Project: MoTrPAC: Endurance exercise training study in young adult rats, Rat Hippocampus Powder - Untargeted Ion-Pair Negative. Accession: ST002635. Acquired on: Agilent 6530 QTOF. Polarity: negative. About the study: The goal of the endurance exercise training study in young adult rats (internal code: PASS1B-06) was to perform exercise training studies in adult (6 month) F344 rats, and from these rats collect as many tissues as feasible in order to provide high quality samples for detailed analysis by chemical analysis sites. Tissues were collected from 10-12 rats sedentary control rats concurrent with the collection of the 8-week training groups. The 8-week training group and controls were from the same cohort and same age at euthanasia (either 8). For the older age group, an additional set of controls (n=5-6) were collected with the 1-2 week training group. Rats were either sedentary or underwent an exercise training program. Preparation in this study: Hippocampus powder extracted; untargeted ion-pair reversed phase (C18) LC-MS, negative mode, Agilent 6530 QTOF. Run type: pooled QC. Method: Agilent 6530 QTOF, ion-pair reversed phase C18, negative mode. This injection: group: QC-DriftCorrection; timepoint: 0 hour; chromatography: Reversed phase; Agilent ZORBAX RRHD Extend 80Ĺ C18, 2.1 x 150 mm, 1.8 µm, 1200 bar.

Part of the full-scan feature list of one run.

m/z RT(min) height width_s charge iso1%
667.032 13.45 2.3e3 17 - -
605.025 13.45 2.0e3 6 - -
883.053 13.45 1.9e3 25 - -
551.028 13.45 1.9e3 22 - -
881.053 13.45 1.6e3 53 - -
826.038 13.45 1.4e3 9 - -
742.034 13.45 1.4e3 7 - -
771.044 13.47 3.3e3 44 1 47
695.037 13.47 2.8e3 48 - -
637.024 13.47 2.6e3 28 - -
749.044 13.47 2.3e3 22 - -
855.051 13.47 2.0e3 47 - -
593.026 13.47 1.9e3 15 - -
692.041 13.47 1.7e3 20 - -
636.022 13.47 1.7e3 8 - -
776.046 13.47 1.6e3 21 - -
820.052 13.47 1.6e3 5 - -
901.064 13.47 1.5e3 36 - -
680.036 13.47 1.5e3 20 - -
533.012 13.47 1.4e3 16 - -
547.019 13.47 1.3e3 15 - -
899.057 13.47 1.2e3 23 - -
614.023 13.47 1.2e3 29 - -
923.062 13.47 1.2e3 17 - -
610.044 13.47 1.1e3 8 - -
555.354 13.49 3.7e3 6 1 44
316.921 13.49 3.0e3 25 - -
713.035 13.49 2.6e3 42 1 50
673.036 13.49 2.5e3 42 - -
853.050 13.49 2.5e3 33 - -
835.053 13.49 2.3e3 38 - -
807.051 13.49 2.3e3 25 1 73
837.050 13.49 2.0e3 33 - -
863.048 13.49 1.6e3 25 1 71
690.044 13.49 1.6e3 10 - -
720.038 13.49 1.5e3 8 - -
891.051 13.49 1.5e3 50 - -
824.055 13.49 1.4e3 8 - -
760.034 13.49 1.4e3 8 - -
638.037 13.49 1.4e3 22 - -
905.065 13.49 1.4e3 17 - -
474.989 13.49 1.1e3 16 - -
949.074 13.49 1.1e3 6 - -
633.034 13.50 2.8e3 34 - -
711.037 13.50 2.8e3 44 - -
669.026 13.50 2.7e3 17 - -
753.043 13.50 2.5e3 48 1 57
725.040 13.50 2.5e3 39 - -
469.028 13.50 2.3e3 63 - -
387.025 13.50 2.3e3 11 - -
631.025 13.50 1.9e3 17 1 59
843.053 13.50 1.8e3 24 - -
686.046 13.50 1.7e3 10 - -
736.034 13.50 1.6e3 9 - -
654.045 13.50 1.5e3 8 - -
903.058 13.50 1.4e3 18 - -
852.059 13.50 1.4e3 29 - -
929.071 13.50 1.3e3 13 - -
879.038 13.50 1.3e3 7 - -
880.065 13.50 1.1e3 45 - -
945.058 13.50 1.0e3 6 - -
743.040 13.52 3.0e3 35 - -
729.039 13.52 2.8e3 42 1 68
817.047 13.52 2.7e3 41 - -
783.048 13.52 2.6e3 31 - -
815.049 13.52 2.6e3 31 - -
769.053 13.52 2.6e3 15 - -
681.026 13.52 2.5e3 45 - -
647.030 13.52 2.5e3 30 1 56
659.033 13.52 2.4e3 51 1 63
657.024 13.52 2.3e3 8 - -
643.026 13.52 2.0e3 28 - -
869.061 13.52 1.9e3 35 - -
919.050 13.52 1.7e3 23 - -
802.053 13.52 1.7e3 24 - -
766.044 13.52 1.7e3 16 - -
857.048 13.52 1.6e3 29 - -
676.043 13.52 1.6e3 28 - -
433.081 13.52 1.6e3 8 - -
822.053 13.52 1.5e3 30 - -
672.038 13.52 1.5e3 20 - -
768.062 13.52 1.5e3 10 - -
885.061 13.52 1.4e3 16 - -
650.019 13.52 1.4e3 10 - -
899.067 13.52 1.3e3 11 - -
876.050 13.52 1.1e3 20 - -
640.046 13.52 1.1e3 7 - -
598.037 13.52 1.1e3 15 - -
719.036 13.54 3.8e3 21 - -
689.033 13.54 3.3e3 5 - -
411.099 13.54 3.1e3 6 - -
791.044 13.54 3.0e3 31 1 47
688.022 13.54 2.9e3 9 - -
707.037 13.54 2.7e3 35 - -
691.036 13.54 2.6e3 58 - -
811.052 13.54 2.6e3 21 - -
323.148 13.54 2.6e3 7 1 30
721.050 13.54 2.6e3 12 - -
651.027 13.54 2.6e3 39 1 52
518.059 13.54 2.5e3 5 - -
685.030 13.54 2.4e3 21 - -
641.028 13.54 2.4e3 36 - -
833.050 13.54 2.4e3 37 1 59
609.021 13.54 2.1e3 13 - -
613.023 13.54 2.0e3 32 - -
605.014 13.54 2.0e3 9 - -
857.973 13.54 1.9e3 8 - -
612.030 13.54 1.8e3 9 - -
770.043 13.54 1.8e3 14 - -
722.039 13.54 1.7e3 25 - -
704.045 13.54 1.7e3 34 - -
589.019 13.54 1.6e3 17 - -
1027.925 13.54 1.6e3 8 - -
565.013 13.54 1.6e3 20 - -
561.019 13.54 1.6e3 28 - -
907.063 13.54 1.6e3 13 - -
569.014 13.54 1.5e3 5 - -
887.060 13.54 1.5e3 13 - -
535.024 13.54 1.4e3 43 - -
893.056 13.54 1.3e3 10 1 72
496.077 13.54 1.3e3 6 - -
634.027 13.54 1.3e3 23 - -
345.130 13.54 1.3e3 6 - -
1112.903 13.54 1.2e3 8 - -
241.145 13.55 5.1e3 5 - -
775.047 13.55 3.0e3 32 - -
721.039 13.55 2.9e3 20 1 72
701.035 13.55 2.9e3 51 - -
757.037 13.55 2.8e3 23 - -
745.037 13.55 2.7e3 35 1 65
849.062 13.55 2.6e3 24 - -
655.030 13.55 2.5e3 23 - -
781.047 13.55 2.2e3 48 - -
799.050 13.55 2.1e3 37 1 78
831.056 13.55 2.0e3 10 - -
857.057 13.55 2.0e3 19 1 51
798.058 13.55 1.8e3 11 - -
696.039 13.55 1.8e3 27 - -
875.065 13.55 1.8e3 27 - -
563.017 13.55 1.7e3 11 - -
861.054 13.55 1.6e3 46 - -
750.047 13.55 1.6e3 9 - -
942.952 13.55 1.5e3 11 - -
554.007 13.55 1.4e3 54 - -
614.032 13.55 1.4e3 9 - -
927.065 13.55 1.2e3 13 - -
427.134 13.55 1.2e3 4 - -
709.035 13.57 3.1e3 51 - -
767.050 13.57 3.0e3 17 - -
697.038 13.57 2.9e3 43 - -
759.040 13.57 2.7e3 36 1 61
683.032 13.57 2.6e3 46 - -
603.030 13.57 2.6e3 14 1 40
663.035 13.57 2.1e3 13 - -
671.037 13.57 2.0e3 42 - -
623.018 13.57 2.0e3 16 - -
847.053 13.57 1.9e3 59 - -
734.042 13.57 1.8e3 17 - -
585.014 13.57 1.8e3 11 - -
895.066 13.57 1.6e3 24 - -
732.040 13.57 1.5e3 25 - -
756.053 13.57 1.5e3 9 - -
573.014 13.57 1.5e3 13 - -
718.045 13.57 1.4e3 7 - -
555.012 13.57 1.4e3 24 - -
143.991 13.57 1.3e3 53 - -
889.059 13.57 1.3e3 26 - -
416.277 13.57 1.2e3 6 - -
925.070 13.57 1.2e3 24 - -
541.014 13.57 1.2e3 14 - -
617.087 13.57 1.2e3 9 - -
596.016 13.57 1.1e3 13 - -
447.134 13.59 5.1e3 6 1 19
779.047 13.59 3.1e3 35 - -
777.043 13.59 2.8e3 37 1 60
677.031 13.59 2.7e3 50 1 56
737.042 13.59 2.7e3 45 1 52
797.045 13.59 2.7e3 47 - -
689.038 13.59 2.6e3 20 - -
785.050 13.59 2.5e3 17 1 73
805.046 13.59 2.4e3 23 - -
819.052 13.59 2.3e3 21 1 76
708.045 13.59 2.2e3 32 - -
829.053 13.59 2.2e3 18 - -
645.032 13.59 2.1e3 52 - -
877.050 13.59 1.9e3 33 - -
740.047 13.59 1.8e3 31 - -
758.050 13.59 1.8e3 14 - -
754.040 13.59 1.7e3 10 - -
674.039 13.59 1.7e3 20 - -
804.052 13.59 1.6e3 20 - -
881.070 13.59 1.3e3 7 - -
656.047 13.59 1.3e3 35 - -
860.055 13.59 1.3e3 20 - -
715.038 13.60 3.3e3 45 - -
765.044 13.60 2.9e3 38 - -
665.034 13.60 2.7e3 42 1 50
751.045 13.60 2.7e3 24 - -
785.041 13.60 2.4e3 21 1 76
863.063 13.60 2.1e3 12 - -
702.049 13.60 1.9e3 14 - -
771.052 13.60 1.8e3 12 - -
724.056 13.60 1.8e3 15 - -
532.113 13.60 1.8e3 8 - -
472.004 13.60 1.8e3 65 - -
642.043 13.60 1.8e3 21 - -
774.047 13.60 1.7e3 46 - -
874.056 13.60 1.5e3 21 - -
595.024 13.60 1.5e3 17 - -
854.053 13.60 1.4e3 21 - -
670.050 13.60 1.3e3 11 - -
900.059 13.60 1.0e3 18 - -
789.049 13.62 3.1e3 26 - -
769.042 13.62 3.1e3 21 - -
747.040 13.62 2.8e3 41 1 55
703.039 13.62 2.8e3 44 - -
823.045 13.62 2.6e3 45 - -
813.047 13.62 2.4e3 42 - -
818.057 13.62 2.0e3 27 - -
772.049 13.62 2.0e3 12 - -
710.045 13.62 1.9e3 18 - -
726.033 13.62 1.9e3 13 - -
879.055 13.62 1.9e3 13 - -
748.054 13.62 1.8e3 15 - -
830.068 13.62 1.8e3 26 - -
871.060 13.62 1.7e3 15 - -
828.057 13.62 1.6e3 24 - -
861.068 13.62 1.6e3 11 - -
794.047 13.62 1.5e3 42 - -
474.981 13.62 1.5e3 22 - -
445.200 13.64 3.8e3 5 1 31
733.038 13.64 2.9e3 53 - -
679.031 13.64 2.6e3 16 - -
719.039 13.64 2.2e3 10 - -
629.024 13.64 1.8e3 6 - -
792.056 13.64 1.7e3 15 - -
746.048 13.64 1.6e3 10 - -
832.065 13.64 1.6e3 26 - -
513.998 13.64 1.3e3 33 - -
636.031 13.64 1.2e3 6 - -
884.065 13.64 1.2e3 26 - -
549.015 13.64 1.1e3 8 - -
941.055 13.64 1.1e3 13 - -
850.054 13.65 2.3e3 23 - -
815.047 13.65 2.0e3 16 - -
768.045 13.65 1.9e3 22 - -
734.053 13.65 1.8e3 21 - -
688.036 13.65 1.6e3 15 - -
917.074 13.65 1.1e3 13 - -
919.037 13.65 1.0e3 14 - -
359.183 13.67 4.1e3 5 - -
693.037 13.67 2.9e3 50 - -
803.050 13.67 2.7e3 22 - -
825.051 13.67 2.3e3 44 - -
717.032 13.67 2.3e3 23 - -
605.021 13.67 1.6e3 13 - -
712.040 13.67 1.6e3 43 - -
706.040 13.67 1.5e3 17 - -
716.039 13.67 1.4e3 13 - -
698.043 13.67 1.4e3 22 - -
870.066 13.67 1.4e3 12 - -
906.045 13.67 1.1e3 8 - -
795.045 13.69 2.3e3 40 - -
728.038 13.69 2.2e3 22 - -
444.162 13.69 2.1e3 4 - -
655.015 13.69 2.1e3 11 - -
699.023 13.69 2.0e3 21 - -
752.040 13.69 1.7e3 12 - -
840.061 13.69 1.7e3 17 - -
430.292 13.69 1.7e3 5 - -
873.057 13.69 1.6e3 32 - -
381.165 13.69 1.5e3 4 - -
788.057 13.69 1.4e3 12 - -
571.013 13.69 1.4e3 13 - -
846.052 13.69 1.4e3 37 - -
897.068 13.69 1.4e3 8 - -
690.045 13.69 1.3e3 15 - -
559.023 13.69 1.3e3 26 - -
852.048 13.69 1.2e3 16 - -
912.065 13.69 1.1e3 4 - -
663.032 13.70 2.2e3 10 - -
806.058 13.70 1.7e3 15 - -
866.066 13.70 1.5e3 21 - -
545.014 13.70 1.1e3 13 - -
680.046 13.70 1.1e3 6 - -
719.029 13.72 2.2e3 14 - -
764.039 13.72 1.7e3 13 - -
766.059 13.72 1.5e3 9 - -
808.061 13.72 1.3e3 14 - -
919.060 13.72 1.1e3 11 - -
773.049 13.74 2.2e3 12 - -
637.013 13.74 2.1e3 9 - -
731.033 13.74 2.0e3 17 - -
819.062 13.74 1.7e3 5 - -
657.028 13.74 1.6e3 15 - -
826.047 13.74 1.6e3 9 - -
500.250 13.74 1.5e3 4 - -
613.027 13.74 1.4e3 7 - -
255.232 13.74 1.3e3 40 - -
844.065 13.74 1.2e3 6 - -
745.031 13.75 2.4e3 16 - -
693.027 13.75 2.2e3 11 - -
707.029 13.75 2.0e3 15 - -
770.048 13.75 1.9e3 14 - -
757.527 13.75 1.9e3 9 - -
659.020 13.75 1.9e3 8 - -
663.023 13.75 1.8e3 16 - -
804.047 13.75 1.7e3 17 - -
887.070 13.75 1.6e3 7 - -
800.064 13.75 1.5e3 6 - -
696.031 13.75 1.3e3 8 - -
445.303 13.75 1.3e3 5 - -
860.062 13.75 1.3e3 4 - -
902.068 13.75 1.2e3 6 - -
658.045 13.75 1.0e3 8 - -
401.898 13.77 3.1e3 57 - -
782.480 13.77 2.6e3 6 1 41
766.047 13.77 2.1e3 8 - -
757.040 13.77 2.0e3 11 1 69
799.045 13.77 1.8e3 13 1 71
767.043 13.77 1.8e3 16 - -
702.035 13.77 1.6e3 11 - -
835.567 13.77 1.6e3 5 2 97
742.048 13.77 1.5e3 22 - -
682.041 13.77 1.5e3 10 - -
724.043 13.77 1.4e3 18 - -
816.061 13.77 1.4e3 14 - -
876.061 13.77 1.3e3 20 - -
676.034 13.77 1.2e3 14 - -
551.015 13.77 1.2e3 11 - -
912.073 13.77 1.1e3 12 - -
583.014 13.77 1.1e3 11 - -
995.657 13.79 3.1e3 4 1 76
796.496 13.79 2.6e3 5 1 44
567.390 13.79 2.2e3 5 - -
593.020 13.79 2.1e3 11 - -
697.026 13.79 2.1e3 13 - -
669.019 13.79 1.9e3 15 - -
694.039 13.79 1.8e3 18 - -
790.053 13.79 1.7e3 23 - -
793.521 13.79 1.6e3 4 - -
842.050 13.79 1.5e3 38 - -
712.411 13.79 1.5e3 5 - -
832.592 13.79 1.4e3 4 - -
735.504 13.79 1.4e3 4 - -
63.993 13.79 1.3e3 5 - -
703.028 13.79 1.2e3 12 3 130
617.013 13.79 1.2e3 14 - -
832.049 13.79 1.2e3 19 - -
862.067 13.79 1.2e3 34 - -
684.036 13.79 1.2e3 5 - -
718.039 13.79 1.1e3 5 - -
892.049 13.79 1.0e3 14 - -
804.526 13.80 2.2e3 6 - -
752.056 13.80 1.7e3 5 - -
844.058 13.80 1.4e3 20 - -
840.053 13.80 1.3e3 6 - -
836.570 13.80 1.3e3 5 - -
846.070 13.80 1.2e3 9 - -
700.025 13.80 1.2e3 9 - -
871.052 13.80 1.1e3 9 - -
907.054 13.80 1.1e3 9 - -
723.037 13.82 1.7e3 5 - -
898.057 13.82 1.4e3 15 - -
756.045 13.82 1.4e3 11 - -
845.048 13.82 1.4e3 13 - -
762.047 13.82 1.3e3 9 - -
778.042 13.82 1.3e3 12 - -
860.074 13.82 1.2e3 11 - -
814.065 13.82 1.1e3 8 - -
868.063 13.84 2.3e3 57 - -
813.037 13.84 1.9e3 7 - -
737.026 13.84 1.8e3 14 - -
827.041 13.84 1.5e3 11 - -
838.056 13.84 1.4e3 29 - -
772.062 13.84 1.3e3 11 - -
834.053 13.85 1.6e3 34 - -
659.032 13.85 1.5e3 6 - -
857.041 13.85 1.1e3 7 - -
670.032 13.85 1.1e3 7 - -
287.121 13.87 1.9e3 4 - -
776.049 13.87 1.4e3 12 - -
780.043 13.87 1.3e3 19 - -
605.013 13.87 1.2e3 6 - -
1129.047 13.87 1.1e3 8 - -
1107.062 13.87 1.0e3 10 - -
789.033 13.89 1.6e3 11 - -
854.057 13.89 1.4e3 21 - -
726.037 13.89 1.4e3 12 - -
804.062 13.89 1.3e3 8 - -
649.013 13.89 1.2e3 11 - -
514.362 13.89 1.2e3 4 - -
900.053 13.89 1.2e3 9 - -
914.085 13.90 1.5e3 8 - -
874.066 13.90 1.3e3 14 - -
619.011 13.90 1.3e3 12 - -
786.040 13.90 1.2e3 13 - -
1193.059 13.90 1.1e3 8 - -
1003.044 13.90 1.1e3 5 - -
886.067 13.90 1.0e3 13 - -
